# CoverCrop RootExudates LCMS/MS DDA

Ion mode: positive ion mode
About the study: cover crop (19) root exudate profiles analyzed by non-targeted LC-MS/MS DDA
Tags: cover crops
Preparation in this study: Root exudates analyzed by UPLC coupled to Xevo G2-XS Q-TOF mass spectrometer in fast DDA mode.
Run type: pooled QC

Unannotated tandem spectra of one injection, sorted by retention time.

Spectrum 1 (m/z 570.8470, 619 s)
peakList = [(555.3236,63),(546.3164,30),(536.2877,41),(529.8175,42),(514.3005,40),(423.2700,100),(385.2843,38),(376.1826,30),(363.1835,42),(311.1983,32),(293.2807,55),(232.1320,42),(219.1866,35),(177.1156,33),(144.0759,33),(121.0601,35),(89.0586,50),(87.0456,39)]

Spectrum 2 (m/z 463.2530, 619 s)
peakList = [(445.2982,13),(427.2361,20),(409.3460,25),(400.2076,20),(385.2909,100),(381.1379,12),(380.1276,31),(363.0931,12),(291.2426,12),(259.1348,13),(250.1149,15),(231.0870,22),(168.1064,16),(155.0719,20),(126.1323,17),(121.0653,13),(109.0997,14),(95.0559,12)]

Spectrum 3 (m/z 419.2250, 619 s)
peakList = [(378.3155,52),(375.2625,46),(375.2065,64),(337.2572,84),(293.1495,75),(283.1677,46),(257.1302,45),(249.1578,73),(186.0935,100),(185.0760,52),(180.1468,45),(177.1648,61),(152.0839,43),(151.1000,50),(143.0711,62),(134.0794,43),(127.0415,54),(91.0613,89)]

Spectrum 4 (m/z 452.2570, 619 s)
peakList = [(411.3026,5),(371.1808,18),(371.1647,100),(368.2739,3)]

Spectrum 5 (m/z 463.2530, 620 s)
peakList = [(447.2413,7),(423.2606,15),(420.2261,17),(385.2931,100),(385.2707,10),(382.2484,8),(381.2396,10),(349.0649,9),(257.1188,7),(245.1589,9),(243.1246,11)]

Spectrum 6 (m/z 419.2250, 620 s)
peakList = [(401.0960,27),(361.2104,25),(339.0016,24),(330.9275,38),(325.1687,24),(317.2262,30),(287.1468,24),(278.1542,25),(275.1132,24),(248.8683,26),(243.1411,44),(207.0617,25),(173.0233,26),(163.1055,25),(162.9894,25),(149.0281,27),(144.0211,100),(142.0625,30)]

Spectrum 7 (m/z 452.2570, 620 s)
peakList = [(407.2588,7),(371.1643,100),(351.2024,3),(255.1052,4),(158.9955,3)]

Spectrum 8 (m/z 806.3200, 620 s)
peakList = [(806.3243,100),(763.8159,1),(763.2957,1),(754.3084,1),(711.7890,1),(711.2841,1),(677.2703,1),(453.1872,1),(367.1422,1),(281.0990,1)]

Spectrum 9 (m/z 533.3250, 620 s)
peakList = [(516.4143,38),(511.2966,41),(510.1489,42),(504.3416,33),(493.3069,33),(452.4502,57),(447.1822,45),(383.1692,71),(379.3017,41),(378.1086,36),(371.1524,33),(365.1465,100),(350.2599,37),(321.1111,33),(291.1187,33),(156.9596,34),(146.0322,54),(112.1165,41)]

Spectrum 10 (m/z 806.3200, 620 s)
peakList = [(806.3242,100),(763.3029,1),(754.8024,1),(720.2940,1),(712.2777,1),(711.2797,1),(677.2576,1),(668.2697,1),(539.2150,1),(453.1762,1),(367.1336,1)]

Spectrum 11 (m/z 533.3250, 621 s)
peakList = [(523.6498,43),(516.3241,71),(493.3152,33),(493.2780,51),(464.8044,35),(460.7881,39),(432.3444,35),(412.0445,56),(410.1480,47),(375.2815,45),(365.1467,100),(341.9265,40),(333.1934,61),(227.0844,35),(221.0957,39),(205.0377,63),(157.1125,61),(99.0528,47)]

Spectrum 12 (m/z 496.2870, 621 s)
peakList = [(479.3601,38),(458.4002,36),(456.2428,40),(456.0177,55),(438.2657,40),(422.3220,100),(400.1328,43),(371.1519,97),(343.2338,61),(339.2057,36),(337.2230,74),(269.2188,44),(266.0980,35),(227.0970,69),(151.0880,36),(109.1004,40),(89.0646,34),(85.1023,53)]

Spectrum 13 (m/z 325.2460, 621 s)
peakList = [(308.2407,16),(308.1654,100),(308.1485,27),(293.1400,94),(285.2326,17),(285.0605,20),(280.1324,13),(280.1179,24),(279.1268,28),(279.1169,16),(266.1108,25),(266.0997,19),(265.1056,44),(251.0914,18),(225.0778,15),(197.1320,17),(98.9873,16),(66.0463,14)]

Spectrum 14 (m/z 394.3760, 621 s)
peakList = [(355.1725,4),(353.1889,5),(313.3355,15),(312.3606,3),(312.3286,100),(312.3118,22),(294.3234,11),(294.3107,5),(289.0351,3),(254.8669,3),(236.1599,4),(218.9738,3),(201.1748,6),(155.0170,3),(147.1029,3),(85.1019,7),(81.0785,8)]

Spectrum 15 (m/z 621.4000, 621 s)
peakList = [(603.3387,25),(582.2488,37),(580.4329,33),(577.3267,22),(550.3524,25),(542.2180,26),(521.2953,24),(508.0605,100),(495.7106,23),(480.1931,31),(463.1168,22),(463.1021,25),(439.0758,26),(377.2586,24),(367.2536,33),(321.1976,26),(293.2607,49),(113.0748,25)]

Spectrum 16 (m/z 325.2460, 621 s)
peakList = [(308.1609,100),(297.1620,10),(294.1467,16),(293.1480,19),(293.1347,46),(286.1141,26),(284.2950,11),(265.1165,13),(251.0838,14),(245.0340,14),(239.1163,15),(225.0757,19),(223.0620,14),(202.8695,11),(201.1505,16),(198.0535,9),(197.0449,17),(137.0632,18)]

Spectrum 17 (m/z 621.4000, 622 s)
peakList = [(600.3723,47),(566.2758,95),(551.8393,40),(493.3249,41),(441.2701,57),(419.6946,52),(405.2647,41),(394.3358,84),(377.2411,43),(371.1576,100),(367.2864,52),(344.1714,41),(207.1383,41),(207.0636,81),(194.9703,40),(160.0837,52),(117.1034,98),(89.0640,40)]

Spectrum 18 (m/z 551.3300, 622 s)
peakList = [(534.5373,37),(533.3895,22),(533.3358,24),(493.3050,22),(490.2188,100),(481.2345,25),(478.7849,90),(478.2865,86),(405.2740,58),(394.3448,22),(386.2698,32),(338.7388,33),(300.1917,21),(273.1654,25),(241.1035,29),(207.0620,27),(199.0304,20),(147.0685,24)]

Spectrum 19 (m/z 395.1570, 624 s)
peakList = [(354.1506,51),(353.3129,100),(307.2761,65),(280.1136,42),(270.1638,35),(264.1431,60),(255.0572,82),(254.2854,42),(253.2069,35),(220.2069,36),(182.8856,36),(179.0014,42),(165.0804,51),(157.1064,43),(150.0216,58),(125.9921,33),(123.1304,83),(107.0545,36)]

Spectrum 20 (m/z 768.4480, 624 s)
peakList = [(768.4553,100),(646.6641,6),(603.4044,8),(585.4127,8),(559.3919,6),(491.2984,7),(395.1860,14),(321.2392,6),(299.2038,6),(278.2163,5),(277.2308,7),(277.2169,11),(237.1624,6),(175.0951,10),(147.0828,7),(133.0982,7),(133.0875,16),(131.0749,9)]

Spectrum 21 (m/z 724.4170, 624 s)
peakList = [(559.4003,19),(559.3752,19),(447.2675,21),(383.1702,21),(323.1922,17),(278.2224,25),(277.2204,100),(255.1688,41),(235.1451,27),(235.1306,19),(211.1449,20),(177.1109,16),(175.1185,31),(175.0980,31),(133.0883,86),(131.0725,31),(131.0650,22),(87.0471,23)]

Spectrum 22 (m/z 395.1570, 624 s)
peakList = [(375.1906,75),(355.1751,65),(354.7025,50),(321.1729,50),(283.1189,52),(262.2192,50),(228.1618,92),(225.1364,65),(207.1948,92),(193.1117,50),(188.1520,60),(173.0642,48),(163.1650,48),(161.1365,65),(158.1603,69),(135.0262,81),(125.9342,79),(98.1026,100)]

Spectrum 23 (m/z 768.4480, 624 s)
peakList = [(768.4541,100),(751.4051,8),(730.4582,19),(603.4130,28),(491.2972,11),(396.1883,22),(395.1832,51),(291.2305,8),(277.2205,8),(266.1694,8),(234.1953,8),(211.1394,8),(209.1276,14),(193.0642,10),(175.0978,21),(133.0926,8),(133.0845,7),(131.0747,15)]

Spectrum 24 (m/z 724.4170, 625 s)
peakList = [(724.4174,100),(708.4194,25),(707.5011,38),(323.1898,40),(321.2366,32),(320.0904,23),(277.2288,29),(277.2157,62),(256.1613,26),(255.1728,41),(233.1915,29),(191.1024,33),(175.1020,23),(149.0983,33),(134.0941,24),(133.0916,41),(133.0845,44),(131.0659,32)]

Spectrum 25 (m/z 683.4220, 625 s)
peakList = [(667.4412,39),(651.4136,50),(650.4816,100),(647.3846,50),(643.2950,65),(584.2761,77),(560.2024,42),(550.0651,42),(509.1098,42),(456.2799,39),(447.0666,45),(444.2360,44),(419.9457,50),(411.1540,42),(395.1840,53),(277.1331,51),(197.0478,47),(116.1094,38)]

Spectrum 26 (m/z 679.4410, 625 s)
peakList = [(661.0334,60),(597.2832,57),(568.4355,72),(536.3284,87),(534.2338,64),(486.3651,98),(475.2565,83),(356.2443,85),(317.1958,83),(266.1122,100),(259.2173,68),(258.2057,68),(219.1240,55),(191.1117,70),(150.1055,72),(133.0847,85),(131.0705,83),(123.0839,62)]

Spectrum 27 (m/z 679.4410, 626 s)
peakList = [(679.4393,100),(633.4155,6),(598.1461,11),(597.2110,12),(558.3462,7),(507.3404,7),(404.0746,7),(369.1243,9),(337.1945,8),(309.1997,7),(279.1198,9),(254.1377,8),(233.1929,6),(220.0921,10),(171.8230,6),(166.1036,7),(133.0896,19),(131.0773,11)]

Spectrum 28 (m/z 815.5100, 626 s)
peakList = [(815.5121,100),(769.5200,2),(755.4141,2),(752.9606,2),(747.1863,2),(730.0768,3),(717.0529,2),(695.3970,1),(688.3003,1),(656.3937,5),(621.2552,2),(618.9271,2),(564.9169,4),(473.1991,2),(437.3126,1),(395.1783,2),(383.2002,2),(312.1309,1)]

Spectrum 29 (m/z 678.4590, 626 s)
peakList = [(678.4656,80),(661.4913,45),(661.4696,57),(661.4360,32),(661.3967,40),(613.8699,39),(582.2720,42),(535.3223,45),(505.2061,41),(453.7752,63),(335.1459,37),(291.2480,34),(291.2365,48),(225.2285,29),(192.1194,34),(133.0880,100),(131.0676,30),(89.0581,40)]

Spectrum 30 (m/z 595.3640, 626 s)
peakList = [(570.3699,100),(568.7369,38),(565.2637,44),(503.3287,38),(448.4262,39),(425.1187,39),(395.1990,96),(395.1821,40),(389.7167,49),(380.0996,56),(353.1824,35),(344.9546,47),(297.2495,69),(229.0658,35),(183.1732,87),(183.1661,38),(163.0164,56),(86.0999,46)]
